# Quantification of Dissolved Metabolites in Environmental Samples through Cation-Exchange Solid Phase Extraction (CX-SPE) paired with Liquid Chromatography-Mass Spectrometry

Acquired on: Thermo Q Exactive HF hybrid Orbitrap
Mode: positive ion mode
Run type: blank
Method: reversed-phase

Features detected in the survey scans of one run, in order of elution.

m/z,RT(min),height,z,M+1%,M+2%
250.087,5.01,6.4e4,-,-,-
608.386,5.01,5.5e4,-,-,-
158.986,5.02,7.1e4,-,-,-
188.564,5.02,3.7e5,-,-,-
160.076,5.04,3.8e5,1,10,-
254.118,5.04,9.7e4,-,-,-
123.081,5.04,8.0e4,-,-,-
102.028,5.05,6.7e4,-,-,-
222.975,5.05,5.5e4,-,-,-
183.989,5.06,5.7e4,-,-,-
169.977,5.07,1.7e5,-,-,-
184.133,5.08,3.8e5,1,9,-
111.044,5.09,2.3e5,-,-,-
195.065,5.10,6.2e4,-,-,-
99.014,5.10,5.2e4,-,-,-
268.086,5.11,3.3e5,1,13,-
189.112,5.11,3.2e5,1,10,-
171.102,5.11,3.1e5,1,11,-
175.573,5.11,3.1e5,2,19,-
221.060,5.11,3.0e5,1,10,-
309.112,5.11,2.5e5,1,16,-
125.096,5.11,1.7e5,-,-,-
262.087,5.12,6.5e4,-,-,-
284.058,5.12,6.5e4,-,-,-
214.050,5.12,6.1e4,-,-,-
241.088,5.12,5.9e4,-,-,-
211.094,5.12,5.4e4,-,-,-
162.091,5.12,1.1e5,-,-,-
213.280,5.12,5.3e4,-,-,-
214.904,5.12,5.2e4,-,-,-
152.017,5.13,1.7e5,-,-,-
202.050,5.13,6.5e4,-,-,-
213.160,5.13,1.9e5,-,-,-
155.053,5.13,1.2e5,-,-,-
379.133,5.14,2.0e5,1,21,-
183.988,5.14,5.8e4,-,-,-
212.165,5.15,9.2e4,-,-,-
150.092,5.16,3.5e5,-,-,-
328.101,5.17,2.9e5,1,23,-
156.102,5.18,8.2e4,-,-,-
288.160,5.19,7.5e4,-,-,-
137.060,5.19,7.0e4,-,-,-
213.066,5.19,5.8e4,-,-,-
133.101,5.19,5.7e4,-,-,-
147.044,5.20,1.1e5,-,-,-
244.134,5.21,7.4e4,-,-,-
161.565,5.22,9.4e4,-,-,-
231.048,5.22,5.9e4,-,-,-
182.078,5.22,5.3e4,-,-,-
188.564,5.23,3.9e5,-,-,-
114.039,5.23,8.2e4,-,-,-
147.062,5.24,6.6e4,-,-,-
252.091,5.24,5.3e4,-,-,-
167.576,5.24,5.1e4,-,-,-
179.107,5.26,2.9e5,1,13,-
211.079,5.26,5.2e4,-,-,-
350.082,5.26,1.5e5,1,25,-
183.989,5.26,5.9e4,-,-,-
202.144,5.28,5.8e4,-,-,-
238.180,5.28,5.4e4,-,-,-
102.028,5.29,6.5e4,-,-,-
183.988,5.29,5.3e4,-,-,-
102.533,5.29,3.5e5,-,-,-
155.991,5.29,8.2e4,-,-,-
316.155,5.29,8.0e4,-,-,-
111.021,5.30,3.9e5,-,-,-
156.060,5.31,2.5e5,-,-,-
256.155,5.31,1.4e5,-,-,-
176.573,5.31,7.3e4,-,-,-
211.097,5.32,2.9e5,1,11,-
241.118,5.32,6.0e4,-,-,-
105.034,5.32,1.1e5,-,-,-
198.004,5.32,8.2e4,-,-,-
201.112,5.32,6.8e4,-,-,-
350.082,5.33,1.5e5,1,27,-
245.067,5.33,6.7e4,-,-,-
159.578,5.35,8.5e4,-,-,-
222.976,5.35,5.4e4,-,-,-
157.122,5.35,3.7e5,1,11,-
121.101,5.35,9.2e4,-,-,-
300.112,5.35,7.5e4,-,-,-
221.060,5.35,7.3e4,-,-,-
235.076,5.35,6.9e4,-,-,-
152.098,5.36,9.0e4,-,-,-
183.989,5.36,6.1e4,-,-,-
188.564,5.37,3.9e5,-,-,-
123.097,5.38,1.0e5,-,-,-
166.123,5.38,7.3e4,-,-,-
214.050,5.38,6.8e4,-,-,-
463.230,5.39,7.6e4,-,-,-
230.118,5.39,6.1e4,-,-,-
111.021,5.39,3.4e5,-,-,-
208.191,5.40,7.0e4,-,-,-
213.146,5.41,3.7e5,1,11,-
236.222,5.41,2.3e5,1,14,-
183.989,5.41,6.8e4,-,-,-
102.027,5.41,6.4e4,-,-,-
167.070,5.41,7.1e4,-,-,-
102.092,5.43,1.7e5,-,-,-
383.128,5.44,1.4e5,-,-,-
188.128,5.45,1.3e5,-,-,-
264.160,5.45,7.2e4,-,-,-
102.041,5.46,7.6e4,-,-,-
102.028,5.46,7.3e4,-,-,-
184.133,5.48,2.3e5,1,9,-
232.155,5.48,1.3e5,-,-,-
191.070,5.49,1.1e5,-,-,-
328.100,5.50,1.1e5,-,-,-
181.086,5.50,8.2e4,-,-,-
136.022,5.50,1.7e5,-,-,-
105.034,5.51,1.7e5,-,-,-
226.050,5.51,5.9e4,-,-,-
175.075,5.51,1.9e5,-,-,-
167.576,5.51,9.8e4,-,-,-
183.988,5.51,6.8e4,-,-,-
163.075,5.52,1.0e5,-,-,-
140.015,5.52,5.3e4,-,-,-
102.092,5.52,1.8e5,-,-,-
239.176,5.52,5.4e4,-,-,-
155.107,5.54,1.7e5,-,-,-
143.107,5.54,8.4e4,-,-,-
185.115,5.54,1.6e5,-,-,-
140.107,5.54,6.2e4,-,-,-
214.050,5.54,5.6e4,-,-,-
274.201,5.54,5.6e4,-,-,-
164.136,5.54,5.2e4,-,-,-
254.136,5.55,7.6e4,-,-,-
228.139,5.55,1.3e5,-,-,-
177.055,5.56,9.8e4,-,-,-
125.096,5.57,7.7e4,-,-,-
205.050,5.57,5.4e4,-,-,-
177.091,5.59,5.6e4,-,-,-
191.107,5.60,3.0e5,1,14,-
296.141,5.60,8.1e4,-,-,-
314.152,5.60,5.5e4,-,-,-
102.041,5.60,6.7e4,-,-,-
339.158,5.60,6.3e4,-,-,-
209.108,5.61,1.8e5,1,16,-
258.149,5.61,1.6e5,1,16,-
170.063,5.61,6.5e4,-,-,-
188.564,5.62,3.9e5,-,-,-
111.537,5.63,8.4e4,-,-,-
183.989,5.63,8.0e4,-,-,-
249.095,5.65,8.8e4,-,-,-
138.091,5.65,7.5e4,-,-,-
105.034,5.67,9.2e4,-,-,-
162.091,5.67,2.2e5,1,12,-
205.144,5.69,1.0e5,-,-,-
186.055,5.69,7.4e4,-,-,-
227.125,5.70,6.6e4,-,-,-
255.102,5.71,6.2e4,-,-,-
216.159,5.72,6.1e4,-,-,-
156.991,5.73,1.7e5,-,-,-
102.041,5.73,8.2e4,-,-,-
226.050,5.73,7.7e4,-,-,-
346.175,5.75,1.2e5,-,-,-
188.128,5.76,9.4e4,-,-,-
124.112,5.77,1.6e5,-,-,-
183.989,5.77,6.8e4,-,-,-
109.065,5.77,2.2e5,-,-,-
139.112,5.77,1.9e5,1,12,-
151.112,5.78,1.8e5,-,-,-
117.070,5.80,9.5e4,-,-,-
102.028,5.81,9.0e4,-,-,-
199.988,5.82,3.6e5,-,-,-
198.055,5.82,7.9e4,-,-,-
186.019,5.82,7.0e4,-,-,-
133.101,5.86,7.9e4,-,-,-
183.989,5.87,7.6e4,-,-,-
288.217,5.89,8.7e4,-,-,-
174.092,5.89,6.4e4,-,-,-
199.988,5.91,3.5e5,1,6,-
167.107,5.91,9.9e4,-,-,-
242.045,5.91,6.7e4,-,-,-
153.127,5.94,5.8e4,-,-,-
162.091,5.95,1.5e5,-,-,-
284.128,5.95,1.3e5,1,31,-
177.091,5.96,1.1e5,-,-,-
102.027,5.96,9.0e4,-,-,-
225.091,5.96,6.0e4,-,-,-
212.165,5.97,6.7e4,-,-,-
102.092,5.97,1.8e5,-,-,-
218.157,5.98,1.5e5,-,-,-
201.150,5.98,7.0e4,-,-,-
453.344,5.99,1.5e5,1,29,-
172.170,5.99,7.3e4,-,-,-
151.075,5.99,1.0e5,-,-,-
305.147,6.00,1.8e5,1,23,-
141.030,6.00,1.3e5,-,-,-
226.050,6.00,7.1e4,-,-,-
283.166,6.00,3.1e5,1,13,-
191.045,6.00,6.6e4,-,-,-
240.139,6.00,5.3e4,-,-,-
175.076,6.03,6.7e4,-,-,-
374.160,6.06,6.2e4,-,-,-
162.091,6.07,7.2e4,-,-,-
171.138,6.07,7.0e4,-,-,-
149.096,6.07,3.2e5,1,16,-
163.075,6.07,7.9e4,-,-,-
187.133,6.07,5.8e4,-,-,-
466.078,6.07,5.2e4,-,-,-
233.111,6.07,5.1e4,-,-,-
221.074,6.08,1.3e5,-,-,-
183.989,6.08,8.4e4,-,-,-
214.069,6.08,8.2e4,-,-,-
102.028,6.08,9.7e4,-,-,-
102.041,6.09,1.1e5,-,-,-
214.110,6.09,8.1e4,-,-,-
204.139,6.10,8.6e4,-,-,-
185.065,6.11,6.5e4,-,-,-
149.060,6.11,3.5e5,1,10,-
287.071,6.11,2.1e5,-,-,-
102.092,6.11,1.7e5,-,-,-
164.552,6.11,1.5e5,2,18,-
333.076,6.11,1.1e5,-,-,-
328.097,6.11,6.4e4,-,-,-
287.034,6.11,5.7e4,-,-,-
121.029,6.12,1.1e5,-,-,-
200.563,6.12,7.8e4,-,-,-
209.060,6.12,5.4e4,-,-,-
174.092,6.13,5.1e4,-,-,-
102.092,6.14,1.6e5,-,-,-
191.107,6.14,7.0e4,-,-,-
124.041,6.14,1.5e5,-,-,-
213.037,6.14,8.1e4,-,-,-
195.084,6.14,8.0e4,-,-,-
213.280,6.14,5.5e4,-,-,-
422.143,6.16,7.1e4,-,-,-
163.039,6.17,1.9e5,-,-,-
206.082,6.17,8.8e4,-,-,-
236.165,6.18,3.8e5,1,14,-
102.092,6.18,1.7e5,-,-,-
216.096,6.18,1.2e5,-,-,-
195.138,6.19,6.3e4,-,-,-
213.091,6.21,1.9e5,-,-,-
421.093,6.22,3.2e5,1,27,8
102.092,6.22,1.6e5,-,-,-
212.128,6.24,6.2e4,-,-,-
98.995,6.25,1.5e5,-,-,-
233.201,6.25,1.5e5,-,-,-
181.090,6.27,1.2e5,-,-,-
135.081,6.27,7.6e4,-,-,-
188.564,6.28,3.9e5,-,-,-
182.581,6.28,1.9e5,2,16,-
185.117,6.28,1.3e5,-,-,-
102.041,6.28,8.3e4,-,-,-
203.128,6.28,2.5e5,1,12,81
162.068,6.28,2.2e5,2,19,-
323.128,6.28,1.4e5,-,-,-
139.112,6.28,1.4e5,-,-,-
282.102,6.28,1.3e5,-,-,-
235.076,6.28,9.8e4,-,-,-
121.101,6.28,6.5e4,-,-,-
221.060,6.28,6.1e4,-,-,-
171.138,6.28,5.4e4,-,-,-
361.197,6.29,8.0e4,-,-,-
360.191,6.29,6.9e4,-,-,-
209.154,6.29,9.1e4,-,-,-
149.096,6.30,2.0e5,-,-,-
213.999,6.31,7.9e4,-,-,-
188.107,6.32,5.9e4,-,-,-
102.092,6.33,1.4e5,-,-,-
189.091,6.33,1.4e5,-,-,-
198.149,6.34,2.0e5,-,-,-
216.160,6.34,1.2e5,-,-,-
157.122,6.34,7.4e4,-,-,-
195.042,6.35,5.3e4,-,-,-
102.092,6.35,1.6e5,-,-,-
296.141,6.36,1.3e5,1,21,-
102.028,6.36,9.2e4,-,-,-
181.054,6.37,2.0e5,-,-,-
200.074,6.37,2.7e5,-,-,-
255.159,6.37,9.9e4,-,-,-
183.988,6.37,7.7e4,-,-,-
102.041,6.39,9.7e4,-,-,-
147.081,6.39,1.3e5,-,-,-
111.541,6.40,2.3e5,-,-,-
169.009,6.41,9.8e4,-,-,-
155.994,6.41,1.4e5,-,-,-
190.979,6.42,3.6e5,-,-,-
110.521,6.42,1.2e5,-,-,-
184.819,6.42,9.5e4,3,49,-
202.180,6.42,5.8e4,-,-,-
167.143,6.42,5.1e4,-,-,-
185.024,6.42,2.0e5,-,-,-
167.549,6.42,1.8e5,-,-,-
157.029,6.42,1.6e5,-,-,-
171.006,6.43,2.5e5,-,-,-
192.976,6.43,2.2e5,1,18,-
156.991,6.43,1.7e5,-,-,-
137.988,6.43,1.5e5,-,-,-
167.999,6.43,1.0e5,-,-,-
222.977,6.43,9.7e4,-,-,-
195.994,6.43,9.2e4,-,-,-
288.939,6.43,7.6e4,-,-,-
350.175,6.43,6.5e4,-,-,-
205.086,6.43,5.6e4,-,-,-
266.885,6.43,5.3e4,-,-,-
247.178,6.43,3.1e5,1,9,-
125.038,6.43,2.1e5,-,-,-
113.036,6.43,9.8e4,-,-,-
177.091,6.43,7.6e4,-,-,-
268.882,6.43,6.0e4,-,-,-
203.121,6.43,5.3e4,-,-,-
99.988,6.43,5.2e4,-,-,-
193.615,6.44,1.6e5,-,-,-
309.149,6.44,1.0e5,-,-,-
178.991,6.44,7.9e4,-,-,-
128.036,6.44,7.6e4,-,-,-
111.538,6.44,5.5e4,-,-,-
113.017,6.44,5.1e4,-,-,-
101.985,6.44,1.5e5,-,-,-
103.034,6.44,5.2e4,-,-,-
171.035,6.45,2.6e5,-,-,-
183.523,6.45,1.4e5,-,-,-
184.819,6.45,1.3e5,-,-,-
111.541,6.45,3.0e5,-,-,-
156.991,6.45,1.6e5,-,-,-
194.975,6.45,1.4e5,-,-,-
222.979,6.45,7.7e4,-,-,-
356.186,6.46,2.1e5,1,27,-
158.981,6.46,1.3e5,-,-,-
152.036,6.46,9.3e4,-,-,-
250.090,6.46,6.1e4,-,-,-
199.988,6.46,3.9e5,-,-,-
199.030,6.46,3.3e5,-,-,-
152.995,6.46,2.1e5,-,-,-
124.043,6.46,1.5e5,-,-,-
109.522,6.46,1.1e5,-,-,-
201.131,6.46,7.9e4,-,-,-
226.086,6.46,7.0e4,-,-,-
183.989,6.48,8.1e4,-,-,-
102.028,6.48,9.4e4,-,-,-
251.070,6.49,8.3e4,-,-,-
151.076,6.49,1.4e5,-,-,-
254.081,6.49,7.5e4,-,-,-
189.091,6.51,1.8e5,-,-,-
102.092,6.51,1.6e5,-,-,-
169.122,6.51,9.1e4,-,-,-
215.070,6.52,5.7e4,-,-,-
163.075,6.52,1.6e5,-,-,-
438.083,6.53,1.1e5,1,29,-
183.989,6.53,9.4e4,-,-,-
165.091,6.53,6.9e4,-,-,-
240.069,6.54,7.6e4,-,-,-
254.118,6.54,5.3e4,-,-,-
211.076,6.54,7.3e4,-,-,-
199.988,6.55,3.0e5,-,-,-
183.989,6.56,7.5e4,-,-,-
204.102,6.56,5.8e4,-,-,-
111.021,6.58,3.9e5,-,-,-
199.988,6.58,3.1e5,-,-,-
102.092,6.58,1.5e5,-,-,-
101.980,6.58,5.6e4,-,-,-
214.050,6.58,5.1e4,-,-,-
227.107,6.59,6.4e4,-,-,-
188.564,6.60,3.9e5,-,-,-
159.081,6.60,2.0e5,-,-,-
230.085,6.61,1.5e5,-,-,-
197.154,6.61,7.3e4,-,-,-
382.057,6.61,6.8e4,-,-,-
153.033,6.61,1.1e5,-,-,-
196.059,6.61,5.4e4,-,-,-
183.989,6.62,6.6e4,-,-,-
193.068,6.63,7.4e4,-,-,-
167.549,6.64,1.6e5,-,-,-
111.021,6.65,3.8e5,-,-,-
109.023,6.65,2.8e5,-,-,-
253.086,6.66,9.8e4,-,-,-
176.107,6.67,1.7e5,1,10,-
210.205,6.67,1.0e5,-,-,-
111.044,6.67,7.7e4,-,-,-
202.180,6.67,6.9e4,-,-,-
183.989,6.67,7.3e4,-,-,-
194.064,6.68,3.4e5,1,11,8
305.207,6.68,1.1e5,-,-,-
158.154,6.69,3.7e5,1,9,-
102.092,6.69,1.5e5,-,-,-
188.107,6.69,1.8e5,-,-,-
274.090,6.70,9.7e4,-,-,-
234.113,6.70,5.8e4,-,-,-
216.046,6.70,5.5e4,-,-,-
195.533,6.71,1.6e5,-,-,-
183.989,6.71,6.1e4,-,-,-
163.112,6.72,9.4e4,-,-,-
102.092,6.72,1.5e5,-,-,-
171.138,6.73,9.0e4,-,-,-
153.128,6.73,8.5e4,-,-,-
102.028,6.74,1.1e5,-,-,-
183.989,6.74,7.4e4,-,-,-
101.980,6.74,6.5e4,-,-,-
222.091,6.75,5.2e4,-,-,-
200.107,6.77,9.6e4,-,-,-
235.181,6.78,5.4e4,-,-,-
151.112,6.79,1.0e5,-,-,-
299.233,6.79,5.6e4,-,-,-
183.138,6.79,5.5e4,-,-,-
254.175,6.80,6.4e4,-,-,-
368.150,6.80,5.6e4,-,-,-
247.013,6.80,5.2e4,-,-,-
